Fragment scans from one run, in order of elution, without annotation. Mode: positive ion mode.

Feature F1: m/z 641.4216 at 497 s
[641.4180] 100 | [621.3837] 6 | [505.3047] 4 | [612.9150] 3 | [175.1391] 3 | [447.2595] 3 | [612.4155] 3 | [313.2010] 3 | [389.2145] 2 | [87.0476] 2 | [563.3349] 2 | [233.1719] 2 | [117.0956] 2 | [389.2572] 2

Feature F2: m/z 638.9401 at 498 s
[117.0947] 100 | [612.4094] 65 | [389.2178] 59 | [635.4285] 59 | [175.1364] 59 | [505.3010] 53 | [635.7518] 53 | [131.0729] 44 | [563.3470] 42 | [506.2961] 40 | [581.2418] 37 | [331.1726] 35 | [621.3842] 33

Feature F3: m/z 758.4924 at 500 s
[758.4897] 100 | [117.0952] 9 | [175.1353] 5 | [739.4390] 4 | [186.1271] 4 | [233.1798] 4 | [99.0848] 4 | [565.3168] 3 | [389.2497] 3 | [507.2736] 3 | [157.1248] 3 | [447.2911] 3 | [313.2059] 3 | [681.4000] 3

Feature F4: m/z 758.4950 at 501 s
[758.4906] 100 | [117.0944] 9 | [233.1784] 6 | [175.1355] 5 | [389.2511] 5 | [186.1258] 4 | [157.1275] 4 | [103.0436] 4 | [681.4019] 3 | [447.2690] 3 | [447.2925] 3 | [565.3185] 3 | [157.1074] 3 | [391.1998] 3

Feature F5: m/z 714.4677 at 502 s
[714.4652] 100 | [117.0955] 8 | [175.1355] 5 | [157.1073] 4 | [308.2997] 4 | [593.3544] 3 | [157.1247] 3 | [709.4315] 3 | [419.2209] 3 | [389.2532] 3 | [651.3920] 2 | [233.1734] 2 | [186.1282] 2 | [313.2001] 2

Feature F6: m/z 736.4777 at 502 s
[736.4802] 100 | [175.1359] 8 | [117.0947] 6 | [233.1777] 5 | [579.3332] 4 | [521.2958] 3 | [389.2481] 3 | [637.3732] 3 | [447.2971] 3 | [157.1068] 3 | [505.3326] 3 | [380.2564] 2 | [313.2024] 2 | [695.4227] 2

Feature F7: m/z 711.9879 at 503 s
[117.0953] 100 | [175.1372] 44 | [477.2664] 36 | [99.0839] 34 | [233.1790] 31 | [651.3976] 31 | [447.3035] 28 | [686.4605] 28 | [389.2508] 28 | [709.4348] 24 | [710.4335] 23 | [419.2250] 22 | [303.1430] 21 | [157.1254] 21

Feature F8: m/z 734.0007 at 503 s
[730.4931] 100 | [175.1373] 70 | [117.0957] 57 | [233.1751] 48 | [637.3843] 29 | [115.0799] 27 | [730.9934] 27 | [103.0446] 26 | [405.2132] 23 | [313.1992] 22 | [729.9988] 22 | [447.2925] 20 | [186.1282] 20 | [521.2943] 19

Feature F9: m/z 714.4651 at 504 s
[714.4672] 100 | [117.0952] 4 | [205.1084] 4 | [175.1391] 4 | [477.2709] 3 | [505.3306] 3 | [651.3922] 3 | [115.0811] 3 | [593.3535] 3 | [389.2532] 3 | [233.1785] 3 | [361.1861] 2 | [313.2037] 2 | [447.2930] 2

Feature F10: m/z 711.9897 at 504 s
[117.0947] 100 | [175.1352] 92 | [709.1253] 78 | [708.7878] 59 | [708.4684] 53 | [709.4357] 53 | [233.1752] 49 | [419.2250] 47 | [389.2540] 44 | [477.2727] 40 | [709.4843] 36 | [103.0437] 33 | [313.1997] 33 | [108.0909] 31

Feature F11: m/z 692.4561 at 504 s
[692.4543] 100 | [117.0948] 10 | [175.1360] 7 | [157.1251] 4 | [103.0450] 4 | [665.4126] 3 | [157.1081] 3 | [389.2482] 3 | [433.2384] 3 | [233.1776] 3 | [375.1990] 2 | [186.1274] 2 | [505.3373] 2 | [99.0846] 2

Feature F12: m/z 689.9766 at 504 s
[175.1348] 100 | [117.0964] 91 | [103.0439] 71 | [375.2022] 55 | [108.0908] 51 | [607.3618] 40 | [549.3253] 37 | [389.2562] 33 | [433.2397] 32 | [665.4170] 32 | [186.1269] 32 | [686.4556] 32 | [491.2890] 30 | [447.2881] 27

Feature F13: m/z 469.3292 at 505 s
[187.0397] 100 | [469.3307] 22 | [188.0416] 8 | [205.0511] 6

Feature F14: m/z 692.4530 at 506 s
[692.4521] 100 | [117.0947] 8 | [175.1362] 5 | [491.2741] 4 | [115.0795] 4 | [103.0426] 4 | [158.9665] 3 | [607.3629] 3 | [375.2001] 3 | [389.2455] 3 | [157.1262] 3 | [664.4449] 2 | [197.1137] 2

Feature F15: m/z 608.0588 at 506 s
[369.3532] 100 | [370.3563] 39 | [203.1831] 20 | [285.2585] 16 | [606.3910] 15 | [189.1662] 13 | [109.1052] 12 | [205.1953] 11 | [217.1970] 11 | [149.1361] 11 | [257.2266] 11 | [606.0556] 10 | [191.1809] 9 | [135.1202] 9

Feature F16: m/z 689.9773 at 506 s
[117.0957] 100 | [375.1963] 96 | [175.1363] 88 | [686.4589] 71 | [686.9553] 68 | [433.2346] 64 | [99.0853] 62 | [549.3246] 58 | [233.1799] 54 | [485.3640] 48 | [133.0908] 45 | [447.2889] 45 | [87.0497] 44 | [611.3472] 42

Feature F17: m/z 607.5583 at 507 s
[369.3532] 100 | [370.3560] 49 | [189.1674] 20 | [109.1066] 19 | [215.1829] 19 | [203.1812] 17 | [606.0515] 15 | [121.1049] 14 | [163.1518] 13 | [243.2130] 13 | [135.1217] 13 | [175.1454] 13 | [217.1966] 12 | [117.0959] 12

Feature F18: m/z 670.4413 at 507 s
[670.4390] 100 | [175.1352] 5 | [117.0944] 5 | [621.3791] 3 | [563.3364] 3 | [447.2506] 3 | [117.0609] 3 | [448.2647] 3 | [447.2985] 3 | [389.2205] 3 | [233.1767] 2 | [331.2132] 2 | [389.2576] 2 | [87.0487] 2

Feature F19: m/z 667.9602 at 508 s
[664.7690] 100 | [665.1011] 99 | [665.4258] 75 | [641.4413] 66 | [175.1346] 64 | [233.1768] 38 | [157.1069] 38 | [665.7645] 38 | [117.0950] 35 | [99.0823] 34 | [331.2093] 33 | [505.3070] 32 | [186.1261] 32 | [389.2122] 26

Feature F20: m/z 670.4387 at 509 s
[670.4399] 100 | [621.3831] 5 | [389.2532] 5 | [447.2933] 4 | [186.1268] 4 | [175.1352] 4 | [233.1775] 4 | [641.4360] 4 | [505.2950] 3 | [371.2440] 3 | [331.2155] 3 | [447.2599] 3 | [563.3400] 3 | [389.2181] 3

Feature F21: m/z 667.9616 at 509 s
[665.1041] 100 | [664.7653] 90 | [665.4305] 81 | [117.0952] 57 | [175.1363] 35 | [641.4484] 29 | [505.2973] 29 | [389.2523] 26 | [115.0800] 24 | [665.7708] 24 | [621.3912] 21 | [666.0979] 21 | [563.3525] 21 | [233.1814] 19

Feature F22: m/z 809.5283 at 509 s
[809.5280] 100 | [117.0956] 6 | [667.3914] 6 | [157.1075] 6 | [369.3506] 5 | [447.2951] 5 | [175.1363] 4 | [725.4343] 4 | [389.2455] 4 | [505.3350] 4 | [87.0505] 3 | [186.1267] 3 | [783.4816] 3 | [103.0420] 3

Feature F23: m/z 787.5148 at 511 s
[787.5137] 100 | [233.1775] 9 | [117.0956] 9 | [186.1284] 6 | [447.2950] 6 | [158.0783] 5 | [175.1374] 5 | [681.4012] 5 | [623.3657] 5 | [157.1267] 4 | [99.0828] 4 | [103.0427] 3 | [505.3361] 3 | [565.3280] 3

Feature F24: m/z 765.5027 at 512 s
[765.5004] 100 | [117.0953] 12 | [175.1366] 6 | [447.2974] 6 | [186.1280] 5 | [637.3797] 5 | [103.0436] 4 | [405.2125] 4 | [579.3367] 4 | [521.2983] 4 | [115.0785] 3 | [753.4619] 3 | [695.4138] 3 | [313.2003] 3

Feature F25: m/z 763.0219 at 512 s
[233.1787] 100 | [117.0956] 98 | [99.0845] 94 | [175.1370] 90 | [759.5140] 80 | [447.2927] 66 | [579.3431] 62 | [157.1095] 58 | [389.2579] 53 | [637.3810] 52 | [186.1263] 49 | [215.1492] 43 | [115.0806] 42 | [753.4653] 42

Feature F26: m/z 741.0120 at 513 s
[117.0944] 100 | [175.1378] 58 | [389.2501] 32 | [447.2960] 32 | [593.3561] 31 | [709.4412] 31 | [157.1245] 30 | [103.0440] 28 | [737.5031] 27 | [505.3343] 26 | [157.1101] 23 | [477.2632] 23 | [233.1758] 22 | [738.4985] 21

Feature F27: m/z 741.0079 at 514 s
[117.0954] 100 | [175.1349] 69 | [157.1253] 50 | [186.1275] 50 | [535.3073] 48 | [233.1786] 48 | [505.3396] 42 | [709.4322] 42 | [737.5046] 40 | [103.0407] 38 | [651.3936] 38 | [738.4968] 37 | [593.3507] 36 | [496.3287] 33

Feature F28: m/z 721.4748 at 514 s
[721.4731] 100 | [175.1363] 8 | [117.0952] 5 | [433.2480] 4 | [99.0853] 4 | [186.1295] 3 | [108.0897] 3 | [133.0887] 3 | [157.1276] 3 | [718.4672] 3 | [429.2796] 3 | [447.2929] 3 | [389.2545] 3 | [665.4054] 3

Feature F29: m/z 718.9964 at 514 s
[117.0960] 100 | [175.1366] 49 | [389.2563] 45 | [186.1274] 33 | [607.3688] 28 | [549.3282] 28 | [99.0850] 28 | [447.2964] 24 | [233.1749] 23 | [137.1113] 21 | [157.1079] 20 | [505.3332] 20 | [157.1268] 20 | [108.0934] 19

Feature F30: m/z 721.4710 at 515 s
[721.4706] 100 | [175.1371] 7 | [117.0952] 7 | [607.3703] 5 | [331.2122] 4 | [389.2513] 4 | [233.1741] 3 | [103.0444] 3 | [157.1258] 3 | [186.1285] 3 | [491.2877] 3 | [133.0918] 3 | [665.4119] 3 | [549.3298] 2

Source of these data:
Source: Mus musculus
Mass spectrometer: impact
Sample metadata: infection phase: pre; health: Chagas disease (infected); treatment: Trypanosoma cruzi infection (CL+Luc); latitude and longitude as deposited: 32.84 N, 117.26 W; extract: 50% methanol; material: feces; method: LC-MS C18 positive ESI, maXis Impact; time: day 0 post-infection
Keywords: Chagas, fecal, Trypanosoma cruzi
